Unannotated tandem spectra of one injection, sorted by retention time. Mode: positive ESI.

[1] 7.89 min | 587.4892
peaks <- data.frame(mass_to_charge = c(171.1208, 177.1710, 249.1806, 263.1270, 305.1677, 319.1681, 320.1467, 361.2812, 371.2337, 388.8584, 389.2393, 390.2365, 407.2389, 408.2797, 425.2270, 554.9410, 568.9197, 569.1158, 569.3306, 570.1790, 571.1362, 576.7406),
  i = c(63, 23, 68, 24, 66, 49, 33, 26, 25, 33, 999, 320, 226, 52, 40, 60, 33, 55, 33, 48, 32, 23))

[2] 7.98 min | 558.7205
peaks <- data.frame(mass_to_charge = c(288.1000, 306.0617, 307.0431, 308.0808, 309.0515, 470.1445, 471.1570, 487.7354, 488.1322, 489.0971, 490.1428, 496.1621, 497.1545, 499.2043, 514.1735, 515.1243, 516.1857, 522.1620, 539.1118, 540.1379, 541.1182, 542.1636),
  i = c(37, 323, 617, 491, 69, 298, 80, 87, 999, 244, 62, 66, 73, 71, 45, 128, 51, 44, 36, 198, 382, 125))

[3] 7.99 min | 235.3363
peaks <- data.frame(mass_to_charge = c(101.0820, 107.1375, 109.1412, 119.0999, 121.1584, 133.1566, 147.1378, 151.1696, 157.1526, 161.1130, 173.1671, 175.1308, 176.1229, 179.0991, 189.1675, 190.1935, 199.1383, 200.1936, 217.1007, 218.1833),
  i = c(30, 22, 24, 34, 51, 57, 73, 25, 21, 37, 30, 238, 22, 151, 999, 104, 128, 21, 540, 33))

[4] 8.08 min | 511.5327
peaks <- data.frame(mass_to_charge = c(214.0930, 215.1029, 232.1137, 280.1483, 285.0855, 400.2899, 408.2599, 492.2162, 493.2881, 494.2634, 495.2281, 496.2322),
  i = c(569, 106, 78, 20, 24, 88, 22, 25, 82, 999, 269, 58))

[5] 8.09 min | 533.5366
peaks <- data.frame(mass_to_charge = c(274.2121, 277.9940, 301.1624, 319.2519, 320.2102, 334.0573, 351.0876, 386.2440, 387.2407, 388.2094, 405.2601, 406.3299, 472.3362, 487.2878, 488.2571, 489.2511, 490.2888, 514.2258, 515.3132, 516.2217, 517.2555, 518.1688),
  i = c(35, 39, 30, 41, 41, 33, 30, 75, 517, 142, 716, 151, 67, 33, 999, 284, 51, 59, 47, 844, 214, 57))

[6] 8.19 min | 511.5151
peaks <- data.frame(mass_to_charge = c(214.1350, 215.1041, 232.1330, 253.0846, 298.1481, 335.2693, 369.2157, 380.2591, 387.1974, 396.3043, 397.2732, 400.1565, 449.1463, 467.0746, 474.1520, 475.1468, 476.2538, 478.2333, 492.2216, 493.2202, 494.2768, 495.2489),
  i = c(340, 113, 72, 38, 44, 37, 58, 35, 36, 307, 39, 62, 49, 37, 38, 50, 39, 43, 184, 273, 999, 386))

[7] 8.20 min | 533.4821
peaks <- data.frame(mass_to_charge = c(267.2096, 351.1188, 363.1902, 386.1759, 387.2374, 388.1724, 405.2603, 406.1136, 406.3217, 461.1440, 470.1378, 472.0558, 475.0814, 488.2496, 489.3316, 490.2036, 498.2319, 504.1479, 514.2372, 515.2340, 516.2159, 517.2002),
  i = c(76, 65, 72, 97, 505, 120, 623, 74, 91, 70, 83, 117, 75, 922, 207, 79, 104, 65, 255, 320, 999, 360))

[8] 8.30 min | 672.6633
peaks <- data.frame(mass_to_charge = c(278.0972, 278.9864, 321.1638, 349.1282, 370.2537, 387.3261, 402.2635, 420.2205, 421.1599, 458.1471, 460.2697, 472.2031, 478.3030, 490.2808, 540.3132, 626.3521, 627.3764, 644.2820, 653.2285, 654.2673, 655.2571, 656.1907),
  i = c(503, 108, 129, 791, 112, 106, 97, 639, 116, 131, 112, 218, 110, 343, 100, 198, 185, 142, 222, 999, 658, 320))

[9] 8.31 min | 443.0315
peaks <- data.frame(mass_to_charge = c(259.1421, 267.1873, 283.1421, 285.2035, 293.1815, 295.1200, 311.1545, 313.1675, 314.1560, 321.1402, 323.1869, 341.1755, 371.2558, 382.3161, 389.2598, 405.2621, 407.2422, 408.2625, 423.2677, 424.3068, 425.2469, 426.2215),
  i = c(39, 56, 46, 76, 37, 47, 56, 85, 34, 37, 46, 102, 47, 37, 62, 70, 249, 93, 347, 152, 999, 319))

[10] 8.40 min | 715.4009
peaks <- data.frame(mass_to_charge = c(350.1101, 399.1564, 400.1046, 417.1725, 418.2115, 500.2080, 501.1326, 528.1500, 529.1744, 545.1677, 546.1506, 547.1910, 569.3099, 587.3353, 670.2279, 679.3082, 680.2160, 681.2868, 697.3516, 698.3286, 699.3179, 713.2976),
  i = c(26, 102, 27, 134, 46, 122, 47, 137, 41, 999, 269, 47, 59, 42, 74, 121, 38, 33, 127, 216, 68, 38))

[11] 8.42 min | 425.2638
peaks <- data.frame(mass_to_charge = c(201.1305, 227.0763, 253.1620, 257.1329, 267.2245, 283.1198, 295.1741, 313.1586, 314.2198, 321.2438, 323.1671, 341.1689, 342.1959, 365.2321, 379.2318, 389.1716, 390.2486, 397.1681, 405.1790, 406.3092, 407.2232, 408.2064),
  i = c(75, 91, 79, 81, 76, 74, 132, 188, 81, 78, 101, 377, 93, 204, 103, 149, 90, 116, 71, 241, 999, 187))

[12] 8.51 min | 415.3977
peaks <- data.frame(mass_to_charge = c(114.9196, 117.1439, 119.1215, 120.1090, 127.0495, 133.0734, 134.0914, 151.1099, 229.1783, 233.1204, 247.0107, 248.0568, 251.0693, 258.9726, 277.1069, 279.0509, 295.0473, 296.0068, 314.1083, 332.3002, 397.2347, 398.0787),
  i = c(53, 35, 999, 130, 126, 160, 25, 70, 26, 66, 133, 24, 59, 58, 216, 117, 411, 56, 28, 29, 216, 33))

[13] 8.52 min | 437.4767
peaks <- data.frame(mass_to_charge = c(133.0796, 161.1522, 184.2141, 247.1083, 255.1594, 261.0565, 289.1156, 293.1157, 303.0629, 304.1802, 305.0732, 375.2406, 377.1605, 392.9932, 395.2777, 401.3491, 403.9305, 407.1455, 418.2251, 419.0731, 420.2540, 421.2713),
  i = c(57, 104, 50, 59, 72, 48, 48, 51, 999, 48, 63, 50, 187, 83, 49, 58, 50, 101, 134, 159, 53, 140))

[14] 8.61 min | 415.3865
peaks <- data.frame(mass_to_charge = c(117.1012, 119.1414, 120.1406, 127.0559, 133.0851, 145.0443, 151.1064, 247.0834, 259.0466, 261.2038, 277.1401, 279.0336, 295.0606, 310.2101, 361.3325, 364.1228, 379.1490, 383.1509, 395.1237, 396.1968, 397.1744, 398.3224),
  i = c(41, 999, 128, 127, 162, 32, 41, 89, 45, 30, 86, 93, 404, 34, 29, 45, 33, 29, 45, 86, 302, 40))

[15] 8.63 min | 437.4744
peaks <- data.frame(mass_to_charge = c(161.0416, 243.1098, 249.1470, 263.0877, 277.1368, 302.3251, 303.0714, 304.0795, 335.0462, 350.9789, 362.1509, 375.1459, 400.3089, 401.1927, 405.1802, 407.2025, 408.1634, 411.4084, 418.2934, 419.2857, 420.2536, 421.2592),
  i = c(142, 118, 140, 135, 134, 86, 999, 274, 102, 92, 92, 87, 95, 145, 152, 219, 111, 101, 473, 730, 369, 323))

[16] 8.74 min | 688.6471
peaks <- data.frame(mass_to_charge = c(196.0855, 214.1759, 232.1294, 283.0996, 375.2365, 493.1160, 518.1684, 527.3105, 588.2055, 596.2363, 609.2423, 613.6506, 614.1879, 624.2059, 625.1982, 627.2629, 640.9778, 654.2505, 669.1744, 670.2519, 671.2294, 672.2054),
  i = c(319, 203, 157, 336, 148, 257, 130, 144, 217, 136, 143, 128, 258, 999, 414, 149, 148, 147, 360, 357, 420, 432))

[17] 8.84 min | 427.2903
peaks <- data.frame(mass_to_charge = c(173.0854, 174.1248, 186.1281, 187.1096, 196.1186, 197.1326, 214.1109, 215.1077, 232.1327, 245.1879, 299.2210, 314.1493, 315.1649, 327.2645, 407.2723, 408.2888, 410.3283),
  i = c(41, 33, 115, 23, 760, 56, 566, 64, 55, 201, 25, 999, 168, 36, 31, 29, 33))

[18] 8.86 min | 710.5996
peaks <- data.frame(mass_to_charge = c(410.0742, 449.2253, 452.1845, 520.1749, 522.1790, 523.2361, 538.2664, 540.1776, 581.2394, 582.2885, 646.2644, 647.2812, 648.2144, 673.2612, 674.2341, 675.2936, 690.2321, 691.2922, 692.3596, 693.2575, 694.3004, 708.3156),
  i = c(25, 40, 22, 23, 71, 23, 36, 35, 115, 48, 999, 406, 77, 35, 26, 30, 69, 111, 137, 93, 76, 38))

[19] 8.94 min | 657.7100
peaks <- data.frame(mass_to_charge = c(214.0898, 232.0839, 283.1378, 301.1821, 357.2830, 398.2636, 410.3483, 426.2630, 451.1777, 479.2054, 503.2036, 511.2675, 512.2287, 513.2333, 529.2581, 531.2124, 622.3310, 623.2953, 639.3273, 640.2830, 641.2564, 642.2156),
  i = c(89, 382, 95, 99, 92, 123, 55, 334, 111, 75, 60, 297, 122, 81, 75, 226, 191, 61, 591, 999, 378, 146))

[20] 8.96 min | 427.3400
peaks <- data.frame(mass_to_charge = c(186.1671, 196.1385, 214.1134, 215.1753, 232.0917, 245.1398, 314.1541, 315.1971, 324.1839, 327.2421, 337.2369, 338.2097, 362.2261, 381.2789, 389.2890, 390.2766, 391.2523, 399.2940, 407.2261, 408.2421, 409.2565, 410.2342),
  i = c(145, 883, 908, 100, 61, 270, 940, 100, 61, 56, 65, 61, 91, 74, 72, 118, 264, 83, 147, 651, 999, 103))

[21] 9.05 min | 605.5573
peaks <- data.frame(mass_to_charge = c(207.0512, 251.0542, 320.2029, 377.2240, 417.1884, 418.1412, 429.2139, 433.1240, 435.1752, 436.1729, 444.2824, 461.2582, 553.1964, 558.1249, 569.2730, 570.3284, 571.1991, 586.2235, 587.2523, 588.2665, 589.2203, 595.2415),
  i = c(120, 152, 74, 151, 154, 69, 55, 71, 999, 161, 170, 78, 62, 74, 257, 100, 85, 322, 659, 434, 207, 85))

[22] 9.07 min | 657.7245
peaks <- data.frame(mass_to_charge = c(214.0600, 232.0932, 278.1340, 398.3023, 402.1666, 426.2159, 427.2327, 445.2704, 467.2338, 511.2672, 512.1272, 529.3212, 532.1404, 559.2452, 622.2917, 623.1938, 629.3016, 638.2450, 639.2974, 640.2928, 641.2599, 642.3749),
  i = c(94, 140, 73, 87, 70, 196, 95, 76, 75, 230, 76, 168, 90, 72, 186, 75, 94, 325, 797, 999, 390, 112))

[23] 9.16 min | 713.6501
peaks <- data.frame(mass_to_charge = c(489.2081, 567.2952, 568.3196, 569.2931, 585.3765, 586.2351, 587.2317, 647.2186, 650.2950, 651.3682, 652.3214, 668.3099, 669.3244, 670.3548, 678.3080, 680.2654, 693.3199, 694.3351, 695.3448, 696.3171, 697.3541, 698.3003),
  i = c(106, 155, 88, 389, 137, 94, 185, 87, 125, 86, 149, 190, 146, 217, 133, 111, 120, 463, 999, 568, 619, 224))

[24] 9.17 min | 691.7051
peaks <- data.frame(mass_to_charge = c(217.9696, 232.0889, 340.1006, 394.2576, 436.1292, 437.2094, 442.2703, 451.1984, 469.1535, 505.1801, 506.1653, 578.2367, 649.2139, 655.2877, 656.3582, 657.2954, 672.3578, 673.3201, 674.2908, 675.1708, 675.4054, 689.3473),
  i = c(51, 33, 36, 142, 54, 29, 34, 84, 48, 45, 28, 32, 27, 63, 79, 29, 98, 999, 522, 63, 30, 27))

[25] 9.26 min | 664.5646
peaks <- data.frame(mass_to_charge = c(218.1197, 336.1145, 337.1383, 338.1143, 354.1731, 433.2502, 449.2261, 451.2086, 452.1353, 549.2386, 550.2960, 551.2167, 552.1730, 564.2005, 565.2085, 567.2361, 581.1807, 607.2615, 645.3150, 646.2728, 647.2829, 648.2280),
  i = c(90, 458, 91, 327, 213, 90, 125, 371, 159, 521, 80, 999, 213, 377, 176, 234, 74, 156, 407, 273, 81, 376))

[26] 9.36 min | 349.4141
peaks <- data.frame(mass_to_charge = c(189.0959, 201.1458, 247.1095, 331.1597, 332.1406),
  i = c(150, 34, 55, 999, 212))

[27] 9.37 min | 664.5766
peaks <- data.frame(mass_to_charge = c(336.2289, 338.1402, 354.1654, 435.1854, 451.2132, 467.2441, 479.2003, 549.2495, 551.2542, 552.3130, 553.3481, 564.2189, 565.2399, 566.2021, 567.2572, 607.2422, 608.2756, 628.1184, 645.2686, 646.2415, 647.2866, 648.2612),
  i = c(101, 62, 284, 66, 139, 138, 68, 65, 532, 188, 64, 225, 95, 112, 999, 229, 69, 67, 233, 576, 255, 109))

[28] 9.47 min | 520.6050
peaks <- data.frame(mass_to_charge = c(184.0492, 185.1109, 441.1426, 459.1240, 501.3058, 502.2600, 503.2785, 504.2301),
  i = c(999, 61, 23, 24, 24, 939, 311, 57))

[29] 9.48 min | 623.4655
peaks <- data.frame(mass_to_charge = c(196.1632, 214.0876, 369.1294, 370.1139, 394.1158, 423.1967, 424.1412, 477.2237, 478.2599, 495.3202, 496.1542, 511.1946, 520.2722, 551.1703, 552.1812, 569.2099, 570.1035, 570.4368, 571.1776, 583.1493, 604.1108, 605.1766),
  i = c(97, 67, 492, 65, 68, 999, 254, 600, 162, 240, 199, 138, 70, 710, 231, 516, 286, 130, 87, 67, 127, 185))

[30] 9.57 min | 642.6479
peaks <- data.frame(mass_to_charge = c(196.1326, 214.1143, 411.1474, 429.2578, 529.2753, 542.2553, 543.2328, 598.2570, 624.2604, 625.2027, 626.2079),
  i = c(54, 83, 27, 23, 82, 270, 101, 83, 999, 366, 43))

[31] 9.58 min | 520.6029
peaks <- data.frame(mass_to_charge = c(184.0425, 502.3034, 503.2722, 504.3126),
  i = c(276, 999, 275, 52))

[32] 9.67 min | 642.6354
peaks <- data.frame(mass_to_charge = c(196.1582, 197.1263, 214.1091, 411.1981, 429.2539, 529.2178, 530.2898, 542.2906, 543.1986, 584.2401, 598.2186, 624.2668, 625.2277, 626.2049),
  i = c(112, 23, 76, 29, 46, 71, 53, 191, 50, 31, 58, 999, 372, 51))

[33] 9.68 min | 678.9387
peaks <- data.frame(mass_to_charge = c(352.1483, 354.2192, 465.1854, 466.2139, 467.2311, 565.2770, 566.2704, 567.2233, 568.2025, 578.2356, 659.3413, 660.3408),
  i = c(47, 22, 35, 21, 27, 125, 41, 999, 25, 21, 55, 21))

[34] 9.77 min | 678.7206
peaks <- data.frame(mass_to_charge = c(232.1295, 336.1445, 337.2471, 352.1554, 353.1766, 354.1739, 370.1934, 435.2972, 446.2665, 465.2076, 466.2215, 467.2451, 547.2245, 565.2385, 566.2759, 567.2651, 581.3287, 658.3966, 659.3488, 660.3058, 661.3162, 662.2693),
  i = c(52, 47, 28, 117, 34, 64, 31, 31, 25, 39, 31, 41, 38, 320, 94, 643, 67, 117, 999, 534, 135, 57))

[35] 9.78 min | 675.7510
peaks <- data.frame(mass_to_charge = c(218.1462, 232.0618, 234.0811, 336.1355, 352.1255, 446.3350, 447.2076, 449.2312, 465.1875, 467.2152, 531.2952, 547.2552, 565.2206, 639.1819, 640.3613, 641.3483, 642.4126, 656.3063, 657.3391, 658.3150, 659.3204, 660.2578),
  i = c(36, 55, 41, 121, 243, 40, 43, 58, 81, 35, 32, 56, 311, 41, 52, 38, 52, 48, 682, 538, 999, 71))

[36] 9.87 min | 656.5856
peaks <- data.frame(mass_to_charge = c(196.1244, 214.1286, 314.1276, 427.2165, 443.2723, 543.2458, 544.2640, 598.2711, 599.2469, 638.3022, 639.2784, 640.2641),
  i = c(66, 69, 30, 60, 52, 279, 111, 101, 41, 999, 311, 32))

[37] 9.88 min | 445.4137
peaks <- data.frame(mass_to_charge = c(175.1663, 176.1318, 188.1154, 263.1638, 285.1464, 301.1926, 302.1835, 313.1776, 325.1575, 331.1700, 358.2926, 361.1773, 385.3400, 408.1767, 409.1976, 417.2810, 418.3595, 419.3588, 426.3033, 427.3022, 428.2774, 429.2765),
  i = c(48, 66, 51, 109, 48, 78, 47, 97, 96, 51, 51, 52, 46, 58, 148, 468, 188, 46, 422, 999, 508, 697))

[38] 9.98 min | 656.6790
peaks <- data.frame(mass_to_charge = c(196.1489, 210.1937, 214.1387, 228.1454, 425.1674, 443.2119, 543.2795, 544.2387, 556.2584, 557.3213, 598.2292, 599.1802, 612.2669, 637.8384, 638.2971, 639.2316, 640.2432),
  i = c(56, 55, 40, 26, 24, 28, 65, 31, 146, 56, 153, 54, 64, 27, 999, 396, 60))

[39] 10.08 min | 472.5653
peaks <- data.frame(mass_to_charge = c(274.1422, 316.1028, 317.0774, 342.1132, 343.1714, 437.2550, 453.2557, 454.2603, 455.2497, 456.2162),
  i = c(32, 120, 22, 23, 23, 22, 44, 999, 353, 53))

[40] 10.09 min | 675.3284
peaks <- data.frame(mass_to_charge = c(214.0227, 232.1197, 375.2119, 408.2586, 426.2752, 445.2826, 511.3355, 639.2887, 640.3226, 641.2811, 655.3401, 656.2976, 657.3539, 658.3557, 659.2899),
  i = c(31, 20, 28, 24, 30, 25, 55, 59, 49, 45, 56, 289, 999, 490, 98))

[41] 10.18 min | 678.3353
peaks <- data.frame(mass_to_charge = c(232.0368, 352.1889, 446.3102, 493.1984, 507.2739, 551.2278, 565.2207, 566.2090, 606.2508, 607.2697, 620.2704, 621.2479, 622.2344, 634.2946, 658.3830, 659.3831, 660.2965, 661.2986, 662.2955),
  i = c(41, 25, 25, 25, 26, 31, 71, 26, 81, 35, 609, 155, 41, 67, 132, 198, 999, 395, 109))

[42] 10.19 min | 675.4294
peaks <- data.frame(mass_to_charge = c(214.1157, 232.1073, 283.1196, 413.1737, 414.2010, 442.2749, 444.3478, 527.2706, 529.2756, 546.2894, 563.1968, 598.1852, 609.2179, 628.1509, 638.2621, 639.3414, 640.3092, 655.2731, 656.2935, 657.3009, 658.2941, 659.3164),
  i = c(61, 75, 35, 34, 40, 37, 93, 36, 66, 50, 33, 38, 32, 38, 82, 114, 48, 201, 575, 999, 668, 146))

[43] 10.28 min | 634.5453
peaks <- data.frame(mass_to_charge = c(218.1348, 308.1160, 322.1901, 326.1384, 336.1429, 337.1677, 354.1538, 421.2185, 422.2330, 435.2259, 449.2130, 450.1982, 463.1649, 521.2523, 522.2531, 523.2684, 535.2210, 536.2873, 549.2545, 550.2009, 562.2644, 632.2311),
  i = c(95, 201, 65, 28, 472, 114, 91, 347, 95, 37, 235, 58, 55, 999, 291, 62, 184, 37, 663, 173, 62, 26))

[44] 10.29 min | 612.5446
peaks <- data.frame(mass_to_charge = c(186.1249, 196.1437, 197.1454, 214.1314, 215.1825, 286.1163, 314.1418, 399.2063, 400.2669, 413.2292, 414.2104, 417.1837, 427.2708, 444.7850, 445.1211, 499.2390, 500.2292, 527.2228, 584.2524, 585.2419, 594.2096),
  i = c(149, 999, 101, 487, 32, 29, 21, 155, 39, 26, 21, 23, 71, 24, 76, 319, 88, 23, 210, 69, 24))

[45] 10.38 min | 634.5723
peaks <- data.frame(mass_to_charge = c(218.0445, 308.1251, 309.0753, 336.1355, 337.1854, 354.0219, 421.1961, 422.2243, 423.1894, 449.2079, 450.2158, 521.2266, 522.2006, 523.1609, 549.2161, 550.2665, 551.1592),
  i = c(58, 142, 56, 571, 113, 40, 340, 100, 28, 191, 47, 999, 306, 30, 565, 186, 27))

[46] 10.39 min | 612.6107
peaks <- data.frame(mass_to_charge = c(186.0966, 187.0219, 196.1305, 197.0898, 214.1378, 215.1384, 286.0222, 314.0976, 399.1443, 400.1648, 417.1996, 426.9457, 427.3315, 444.8750, 445.2058, 499.2039, 500.2539, 501.1566, 584.2607, 585.2545),
  i = c(183, 39, 999, 67, 545, 66, 32, 63, 182, 57, 46, 27, 66, 22, 56, 356, 82, 23, 169, 38))

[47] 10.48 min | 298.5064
peaks <- data.frame(mass_to_charge = c(158.1156, 171.1156, 173.9909, 179.1469, 179.9201, 180.0869, 200.0215, 224.1470, 229.0845, 233.2092, 235.1781, 239.0846, 241.0219, 243.1468, 245.1939, 256.1155, 262.2197, 263.1502, 270.1583, 279.2480, 280.1036, 281.1029),
  i = c(98, 82, 57, 73, 231, 87, 57, 54, 115, 46, 53, 187, 62, 133, 299, 62, 126, 152, 50, 879, 999, 190))

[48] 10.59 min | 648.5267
peaks <- data.frame(mass_to_charge = c(218.1331, 308.0966, 322.1514, 323.1755, 336.1575, 337.1838, 340.1655, 354.1511, 435.2237, 436.2458, 437.2067, 449.1704, 450.2343, 463.2052, 464.2015, 521.2201, 535.2612, 536.2317, 537.2777, 549.2445, 550.2390, 563.2378),
  i = c(79, 33, 252, 41, 600, 133, 45, 44, 366, 108, 32, 128, 37, 133, 54, 47, 999, 315, 53, 505, 165, 35))

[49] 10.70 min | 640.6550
peaks <- data.frame(mass_to_charge = c(186.1554, 196.1235, 197.1092, 214.1169, 215.1317, 268.1436, 314.1975, 427.2182, 428.2722, 445.1806, 527.2263, 528.2103, 612.2780, 613.2527, 622.3186),
  i = c(49, 999, 117, 451, 56, 20, 24, 225, 73, 54, 285, 119, 168, 49, 25))

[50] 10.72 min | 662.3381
peaks <- data.frame(mass_to_charge = c(218.1179, 236.0362, 336.1457, 337.1435, 338.1178, 354.1762, 355.1404, 449.2222, 450.1941, 451.2268, 467.2503, 549.2405, 550.2313, 551.2830),
  i = c(95, 26, 637, 114, 27, 83, 41, 326, 77, 23, 38, 999, 279, 44))

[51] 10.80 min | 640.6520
peaks <- data.frame(mass_to_charge = c(186.1813, 196.1185, 197.1429, 214.1434, 215.1204, 314.1237, 399.0807, 427.2437, 428.2141, 445.2383, 527.2557, 528.2527, 529.2009, 612.3415, 613.2639),
  i = c(72, 999, 143, 537, 58, 57, 22, 334, 97, 41, 338, 147, 28, 190, 55))

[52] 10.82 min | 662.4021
peaks <- data.frame(mass_to_charge = c(218.1213, 336.1611, 337.1409, 338.1282, 354.1849, 449.2365, 450.2228, 467.1826, 549.2437, 550.2337, 551.2556, 642.2446, 643.3148),
  i = c(74, 757, 145, 27, 104, 293, 84, 32, 999, 337, 59, 21, 59))

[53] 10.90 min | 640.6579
peaks <- data.frame(mass_to_charge = c(186.1483, 196.1362, 197.1243, 214.1353, 215.0704, 268.1617, 314.2119, 399.0742, 427.2083, 428.2414, 445.2013, 527.2705, 528.2689, 612.2567, 613.1166),
  i = c(82, 999, 142, 495, 35, 28, 34, 27, 308, 70, 58, 387, 86, 166, 59))

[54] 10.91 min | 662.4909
peaks <- data.frame(mass_to_charge = c(218.1090, 336.1506, 337.1452, 354.1682, 449.2267, 450.2353, 549.2413, 550.2401, 551.2772),
  i = c(82, 676, 135, 89, 273, 59, 999, 271, 51))

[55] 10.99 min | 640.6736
peaks <- data.frame(mass_to_charge = c(186.0015, 196.1142, 197.1330, 214.1129, 215.1358, 314.1667, 398.8755, 427.2105, 428.1750, 445.0262, 527.2318, 528.2290, 529.2712, 612.3231, 612.9363, 613.2294, 622.1562),
  i = c(33, 999, 62, 580, 83, 43, 39, 346, 74, 24, 324, 110, 23, 224, 22, 56, 33))

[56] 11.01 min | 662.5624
peaks <- data.frame(mass_to_charge = c(218.1164, 336.1462, 337.1508, 338.2188, 354.1675, 449.2329, 450.2093, 467.2484, 549.2371, 550.2446, 551.2432),
  i = c(62, 603, 150, 21, 72, 235, 69, 22, 999, 330, 56))

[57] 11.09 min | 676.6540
peaks <- data.frame(mass_to_charge = c(218.1351, 232.1338, 236.1254, 336.1730, 337.2080, 338.2011, 350.1892, 351.1845, 354.1769, 368.2068, 449.2472, 450.2397, 463.2442, 464.2545, 549.2605, 550.2388, 551.3381, 563.2587, 564.2691, 565.2201),
  i = c(59, 30, 25, 609, 151, 27, 271, 60, 77, 43, 118, 45, 238, 80, 530, 175, 24, 999, 356, 74))

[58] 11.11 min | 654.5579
peaks <- data.frame(mass_to_charge = c(186.1711, 196.1541, 197.1548, 200.1236, 210.1632, 211.1524, 214.1559, 215.1159, 228.1521, 328.2191, 427.2822, 428.1890, 441.2521, 442.2239, 445.2331, 459.1722, 527.2982, 528.2068, 541.2748, 542.2744, 626.2990, 627.3392),
  i = c(69, 999, 148, 47, 775, 100, 608, 51, 260, 34, 106, 31, 319, 56, 53, 66, 107, 39, 445, 159, 317, 110))

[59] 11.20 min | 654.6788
peaks <- data.frame(mass_to_charge = c(185.9622, 196.1396, 197.1371, 200.1340, 210.1541, 211.1287, 214.1363, 215.1443, 228.1284, 229.1599, 314.1709, 427.2478, 441.2484, 442.2120, 459.1475, 527.2212, 528.3226, 541.2389, 542.2934, 626.2982, 627.3644, 636.2468),
  i = c(31, 939, 87, 44, 999, 178, 554, 62, 347, 34, 56, 164, 245, 71, 46, 252, 86, 316, 141, 270, 71, 49))

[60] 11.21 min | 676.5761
peaks <- data.frame(mass_to_charge = c(218.0760, 232.0737, 336.1386, 337.1388, 350.1688, 351.1887, 352.1044, 354.1780, 368.1330, 449.2291, 450.1758, 463.2596, 464.2227, 549.2305, 550.2562, 563.2430, 564.2228, 565.3118, 632.3242),
  i = c(74, 33, 492, 140, 404, 97, 31, 62, 36, 112, 53, 300, 52, 473, 125, 999, 335, 46, 39))

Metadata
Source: Fungi
Instrument: amaZon X
Preparation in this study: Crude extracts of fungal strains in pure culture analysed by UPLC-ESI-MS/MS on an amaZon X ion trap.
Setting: root endosphere isolate
Method: UPLC-ESI-MS/MS, amaZon X
Material: crude extract of pure fungal culture
Title: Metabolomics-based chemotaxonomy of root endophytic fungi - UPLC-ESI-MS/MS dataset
